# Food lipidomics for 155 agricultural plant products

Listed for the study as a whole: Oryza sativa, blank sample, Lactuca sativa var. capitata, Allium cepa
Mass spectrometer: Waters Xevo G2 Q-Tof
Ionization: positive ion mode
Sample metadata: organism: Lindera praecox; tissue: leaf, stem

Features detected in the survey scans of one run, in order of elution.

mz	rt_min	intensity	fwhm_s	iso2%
884.575	3.23	9.3e2	5	-
818.553	3.23	7.2e2	6	-
855.504	3.24	1.5e3	3	-
848.571	3.24	9.6e2	12	-
613.478	3.24	4.4e2	4	-
481.462	3.25	1.2e3	5	-
425.382	3.25	7.6e2	4	-
147.931	3.25	6.5e2	9	-
507.401	3.25	5.7e2	6	-
190.958	3.25	5.5e2	18	-
303.155	3.25	4.3e2	6	-
786.514	3.25	3.9e2	8	-
343.300	3.25	3.6e2	4	-
409.346	3.26	1.7e3	4	-
566.387	3.26	9.1e2	14	-
487.411	3.26	6.1e2	3	-
852.608	3.26	3.9e2	5	-
690.499	3.26	3.9e2	5	-
844.551	3.28	3.0e2	5	-
526.393	3.29	1.4e3	5	-
774.558	3.29	5.1e2	8	-
513.430	3.29	3.1e2	7	-
540.389	3.29	2.9e2	3	-
395.365	3.30	1.7e3	4	-
495.386	3.30	1.0e3	5	-
592.465	3.30	9.7e2	5	-
287.163	3.30	7.4e2	4	-
465.460	3.30	7.1e2	6	-
121.101	3.30	7.1e2	14	-
177.053	3.30	3.9e2	5	-
477.393	3.32	1.9e3	5	-
806.457	3.32	1.4e3	4	-
818.468	3.32	1.4e3	12	-
615.429	3.32	1.0e3	5	-
379.358	3.32	8.1e2	3	-
170.127	3.32	7.4e2	7	-
305.169	3.32	6.9e2	5	-
600.432	3.32	5.5e2	7	-
714.514	3.32	5.4e2	18	-
594.282	3.32	5.2e2	8	-
772.541	3.32	4.1e2	28	-
784.517	3.33	1.1e3	7	-
170.131	3.33	6.1e2	12	-
169.131	3.33	6.0e2	9	-
785.533	3.33	5.4e2	24	-
427.364	3.33	4.8e2	13	-
303.161	3.33	4.1e2	7	-
841.568	3.33	3.2e2	6	-
321.314	3.34	1.7e3	3	-
840.536	3.34	7.0e2	5	-
602.432	3.34	4.2e2	13	-
610.445	3.34	3.6e2	8	-
690.516	3.36	4.6e2	11	-
163.146	3.36	4.3e2	13	-
489.334	3.37	1.3e3	8	-
541.463	3.37	3.3e2	7	-
149.133	3.41	1.7e3	14	-
582.418	3.41	1.2e3	8	-
167.029	3.41	5.4e2	15	-
419.316	3.44	1.8e3	8	-
109.102	3.44	7.3e2	9	-
219.179	3.44	5.0e2	12	-
333.256	3.48	1.2e3	9	-
123.118	3.48	1.2e3	9	-
135.118	3.48	1.1e3	14	-
714.502	3.48	7.9e2	9	-
201.164	3.48	4.7e2	8	-
147.934	3.48	3.9e2	11	-
550.420	3.51	1.6e3	9	-
759.569	3.51	4.2e2	19	-
381.373	3.55	1.5e3	7	-
121.103	3.62	8.2e2	15	-
729.520	3.66	1.5e3	15	-
147.932	3.66	8.9e2	26	-
758.577	3.66	5.7e2	8	-
593.258	3.66	4.8e2	15	-
587.466	3.69	1.5e3	10	-
391.288	3.69	1.3e3	21	-
597.492	3.69	9.7e2	30	-
846.582	3.69	3.8e2	15	-
424.793	3.73	1.0e3	15	-
864.576	3.73	9.0e2	13	-
204.187	3.73	6.7e2	13	-
759.526	3.80	1.8e3	9	-
755.516	3.80	7.8e2	16	-
743.533	3.84	1.7e3	9	-
427.376	3.84	1.7e3	9	-
741.525	3.84	1.4e3	24	-
785.552	3.84	1.0e3	9	-
880.626	3.84	4.8e2	13	-
850.589	3.94	1.1e3	30	-
1540.101	3.98	1.4e3	20	-
756.764	3.98	1.3e3	9	-
772.449	4.02	1.9e3	7	-
713.486	4.02	9.7e2	13	-
1443.050	4.02	8.3e2	9	-
184.070	4.02	7.8e2	11	-
553.443	4.02	7.3e2	17	-
1522.059	4.06	1.4e3	24	-
705.533	4.06	9.3e2	9	-
1515.047	4.06	6.6e2	15	-
149.928	4.09	1.1e3	23	-
840.617	4.09	1.0e3	15	-
426.431	4.09	5.5e2	17	-
792.572	4.12	1.1e3	13	-
425.802	4.12	7.8e2	11	-
190.959	4.12	4.0e2	19	-
1453.025	4.16	4.4e2	15	-
772.458	4.19	1.1e3	21	-
1541.177	4.24	5.9e2	17	-
1500.092	4.27	1.4e3	7	-
1543.133	4.27	8.8e2	8	-
924.518	4.30	1.8e3	8	-
748.590	4.30	1.2e3	17	-
852.612	4.30	4.9e2	15	-
697.476	4.34	1.4e3	12	-
689.499	4.34	1.2e3	8	-
221.190	4.34	1.1e3	8	-
825.617	4.34	8.1e2	8	-
553.434	4.34	6.4e2	27	-
190.960	4.34	5.5e2	12	-
794.585	4.37	1.4e3	11	-
689.477	4.37	9.3e2	12	-
671.460	4.37	6.2e2	27	-
149.934	4.37	6.0e2	17	-
972.682	4.37	5.8e2	10	-
730.531	4.41	1.9e3	12	-
813.616	4.41	1.7e3	10	-
171.148	4.41	3.3e2	17	-
747.614	4.44	7.6e2	18	-
149.022	4.44	5.6e2	30	-
801.649	4.44	5.4e2	18	-
601.520	4.48	1.0e3	14	-
572.543	4.48	6.1e2	14	-
801.606	4.48	5.2e2	8	-
551.408	4.48	3.9e2	17	-
568.426	4.51	1.6e3	18	-
965.570	4.51	1.1e3	12	-
885.577	4.51	5.8e2	12	-
577.527	4.51	4.1e2	8	-
205.193	4.54	1.3e3	17	-
1013.751	4.54	1.2e3	7	-
770.614	4.54	1.1e3	10	-
837.616	4.54	4.1e2	14	-
766.611	4.54	3.2e2	13	-
803.562	4.58	1.1e3	7	-
748.613	4.58	8.5e2	14	-
840.673	4.58	8.3e2	10	-
691.488	4.58	5.2e2	9	-
969.549	4.61	1.4e3	7	-
748.589	4.61	1.1e3	8	-
839.670	4.61	9.3e2	9	-
691.520	4.61	7.3e2	7	-
673.473	4.61	6.7e2	10	-
334.264	4.61	4.5e2	11	-
203.176	4.61	3.6e2	12	-
989.712	4.62	1.7e3	5	-
781.566	4.62	1.1e3	16	-
764.611	4.62	1.0e3	5	-
1014.756	4.62	9.3e2	14	-
445.373	4.62	7.7e2	8	-
797.613	4.62	6.8e2	6	-
488.468	4.62	6.5e2	8	-
170.127	4.62	5.5e2	12	-
188.955	4.62	4.9e2	18	-
167.033	4.62	3.2e2	29	-
541.463	4.64	7.8e2	10	-
479.481	4.64	7.7e2	8	-
508.387	4.64	7.3e2	6	-
595.514	4.66	1.5e3	10	-
945.569	4.66	1.2e3	8	-
507.447	4.66	8.7e2	6	-
149.928	4.66	7.3e2	9	-
603.529	4.66	4.8e2	7	-
692.540	4.66	3.6e2	14	-
778.537	4.68	1.3e3	15	-
551.433	4.68	9.0e2	19	-
809.569	4.68	7.1e2	6	-
1463.844	4.68	6.2e2	12	-
577.524	4.68	5.9e2	5	-
339.292	4.68	4.9e2	12	-
621.522	4.68	4.6e2	5	-
692.495	4.68	3.0e2	9	-
713.491	4.71	5.4e2	13	-
671.450	4.71	4.3e2	11	-
147.932	4.73	7.3e2	63	-
692.512	4.73	5.1e2	12	-
519.455	4.73	3.8e2	7	-
203.180	4.75	1.7e3	9	-
221.190	4.75	1.0e3	7	-
766.623	4.75	5.8e2	10	-
710.472	4.75	5.3e2	26	-
553.437	4.75	4.3e2	14	-
770.572	4.78	1.2e3	14	-
926.690	4.78	7.0e2	11	-
322.265	4.81	5.9e2	11	-
627.522	4.81	3.1e2	17	-
452.495	4.84	1.3e3	9	-
524.537	4.84	1.1e3	9	-
391.282	4.84	1.1e3	24	-
190.959	4.84	5.6e2	11	-
671.499	4.84	5.1e2	9	-
772.556	4.84	3.1e2	10	-
489.465	4.88	1.1e3	5	-
540.539	4.88	6.6e2	7	-
597.478	4.88	6.2e2	13	-
619.549	4.88	4.2e2	15	-
695.457	4.88	4.0e2	9	-
901.540	4.88	3.8e2	10	-
713.505	4.88	3.5e2	12	-
427.367	4.88	3.1e2	11	-
567.420	4.91	1.7e3	10	-
568.425	4.91	1.7e3	8	-
813.616	4.91	1.6e3	10	-
599.501	4.91	1.5e3	13	-
691.504	4.91	1.1e3	12	-
774.595	4.91	1.0e3	8	-
815.638	4.91	9.4e2	13	-
796.626	4.91	5.0e2	10	-
662.550	4.91	4.9e2	18	-
671.461	4.91	4.7e2	7	-
677.584	4.91	4.6e2	10	-
888.569	4.93	1.4e3	7	-
870.560	4.93	9.8e2	4	-
601.519	4.93	9.3e2	9	-
796.611	4.93	6.7e2	15	-
689.507	4.93	5.3e2	10	-
716.545	4.93	4.9e2	5	-
717.539	4.93	4.0e2	11	-
510.473	4.93	3.3e2	7	-
781.539	4.95	9.3e2	4	-
869.548	4.95	8.7e2	7	-
1173.723	4.95	7.6e2	5	-
764.617	4.95	7.2e2	11	-
646.490	4.95	4.4e2	5	-
718.535	4.95	3.6e2	10	-
637.579	4.95	3.5e2	11	-
636.593	4.96	8.8e2	3	-
821.656	4.96	8.7e2	3	-
716.515	4.96	7.4e2	19	-
539.451	4.96	4.7e2	2	-
301.215	4.96	3.5e2	7	-
820.624	4.97	1.6e3	4	-
661.552	4.97	6.7e2	8	-
468.480	4.97	4.4e2	5	-
660.558	4.98	1.7e3	4	-
763.591	4.98	1.4e3	3	-
821.617	4.99	6.2e2	6	-
904.567	4.99	5.8e2	4	-
785.605	4.99	4.4e2	3	-
536.474	5.00	9.3e2	3	-
452.488	5.00	4.7e2	3	-
598.448	5.00	4.4e2	4	-
846.660	5.00	3.6e2	5	-
445.478	5.01	1.5e3	4	-
482.491	5.01	8.4e2	6	-
801.638	5.01	5.1e2	7	-
533.449	5.01	4.4e2	3	-
111.093	5.01	3.8e2	3	-
450.476	5.02	8.5e2	6	-
529.465	5.02	8.0e2	3	-
513.425	5.02	7.9e2	2	-
671.524	5.02	7.8e2	6	-
149.025	5.02	5.3e2	16	-
111.118	5.02	4.8e2	3	-
480.510	5.02	4.3e2	3	-
828.639	5.02	3.8e2	6	-
775.616	5.02	3.4e2	4	-
748.620	5.02	3.2e2	5	-
926.717	5.02	1.4e3	3	-
1015.738	5.02	1.2e3	4	-
697.468	5.02	8.2e2	4	-
912.691	5.02	7.0e2	5	-
598.436	5.02	6.2e2	9	-
1043.825	5.02	5.4e2	3	-
183.149	5.02	4.2e2	1	-
968.740	5.02	3.4e2	3	-
967.750	5.02	3.1e2	3	-
205.196	5.02	1.6e3	11	-
926.705	5.02	1.5e3	3	-
836.658	5.02	4.3e2	4	-
552.496	5.02	3.8e2	3	-
685.535	5.02	3.8e2	4	-
600.493	5.02	3.5e2	2	-
954.752	5.02	2.8e2	4	-
836.640	5.03	5.5e2	6	-
826.659	5.03	5.3e2	4	-
810.592	5.03	5.2e2	7	-
427.384	5.03	4.7e2	7	-
530.471	5.03	4.7e2	6	-
633.541	5.03	3.7e2	2	-
913.495	5.03	3.4e2	3	-
785.583	5.04	1.0e3	7	-
852.648	5.04	9.7e2	5	-
524.536	5.04	8.2e2	4	-
763.614	5.04	8.1e2	6	-
692.525	5.04	5.3e2	27	-
595.521	5.04	3.5e2	4	-
772.590	5.05	1.4e3	4	-
1016.733	5.05	1.2e3	6	-
688.477	5.05	9.2e2	5	-
171.150	5.05	5.2e2	29	-
392.289	5.05	3.3e2	7	-
766.652	5.05	2.8e2	7	-
772.571	5.07	1.7e3	4	-
845.615	5.07	1.6e3	4	-
651.567	5.07	1.5e3	4	-
631.470	5.07	1.5e3	5	-
780.556	5.07	1.4e3	10	-
625.565	5.07	9.5e2	6	-
616.473	5.07	6.1e2	3	-
681.581	5.07	5.6e2	5	-
499.475	5.07	5.3e2	10	-
912.529	5.07	5.0e2	6	-
638.573	5.08	1.7e3	8	-
263.233	5.08	1.5e3	4	-
759.574	5.08	1.5e3	12	-
893.537	5.08	8.3e2	4	-
599.491	5.08	8.0e2	5	-
464.488	5.08	7.3e2	5	-
149.023	5.08	7.1e2	8	-
169.136	5.08	6.1e2	5	-
667.580	5.08	4.9e2	6	-
183.148	5.08	2.9e2	7	-
824.663	5.10	1.4e3	9	-
857.605	5.10	6.8e2	8	-
149.932	5.10	6.2e2	11	-
190.957	5.10	5.1e2	6	-
111.092	5.10	3.3e2	7	-
591.502	5.10	3.0e2	4	-
649.552	5.10	2.9e2	6	-
597.490	5.11	4.3e2	3	-
764.617	5.11	4.0e2	6	-
128.107	5.11	3.2e2	8	-
922.713	5.12	1.3e3	6	-
551.422	5.12	1.2e3	10	-
712.492	5.12	8.6e2	12	-
845.597	5.12	7.3e2	4	-
1042.795	5.12	7.2e2	3	-
170.129	5.12	6.4e2	35	-
817.662	5.12	6.3e2	6	-
826.644	5.12	5.7e2	8	-
673.481	5.12	4.9e2	24	-
802.620	5.12	4.0e2	5	-
496.509	5.13	1.8e3	9	-
339.287	5.13	4.6e2	6	-
782.556	5.14	9.7e2	7	-
125.108	5.14	4.5e2	10	-
602.527	5.14	4.2e2	10	-
203.182	5.14	3.5e2	9	-
691.503	5.17	1.4e3	8	-
840.649	5.17	4.5e2	9	-
691.512	5.19	9.6e2	8	-
859.610	5.19	9.6e2	9	-
895.090	5.21	6.8e2	7	-
1463.966	5.21	4.0e2	7	-
615.533	5.21	3.6e2	4	-
1340.313	5.23	1.4e3	6	-
1341.805	5.23	1.2e3	5	-
898.459	5.23	3.7e2	5	-
896.253	5.23	2.9e2	6	-
1341.302	5.24	1.6e3	5	-
190.954	5.24	8.1e2	15	-
893.872	5.26	1.2e3	7	-
1000.732	5.26	1.1e3	12	-
895.868	5.26	6.8e2	6	-
895.140	5.26	5.7e2	6	-
1017.769	5.26	4.4e2	12	-
910.511	5.27	4.9e2	9	-
682.615	5.29	7.3e2	12	-
974.725	5.29	5.7e2	8	-
1567.009	5.29	5.4e2	5	-
981.516	5.29	5.0e2	7	-
586.540	5.32	1.8e3	6	-
799.613	5.32	1.2e3	8	-
952.536	5.32	1.2e3	11	-
1216.836	5.32	8.8e2	8	-
569.436	5.32	7.5e2	7	-
888.577	5.32	7.4e2	8	-
787.604	5.32	5.3e2	12	-
662.583	5.32	5.3e2	8	-
568.424	5.32	4.4e2	9	-
853.689	5.35	1.2e3	8	-
788.626	5.35	8.9e2	6	-
170.131	5.35	7.7e2	32	-
712.487	5.35	6.3e2	14	-
859.625	5.35	5.7e2	7	-
873.576	5.37	1.0e3	7	-
714.505	5.37	1.0e3	6	-
782.651	5.37	9.5e2	8	-
858.606	5.37	9.0e2	11	-
493.501	5.37	8.6e2	6	-
924.719	5.37	8.4e2	11	-
595.491	5.37	3.6e2	8	-
657.628	5.39	1.7e3	9	-
551.505	5.39	1.5e3	7	-
519.473	5.39	1.1e3	6	-
747.609	5.39	1.0e3	11	-
760.583	5.39	1.0e3	16	-
149.024	5.39	7.0e2	26	-
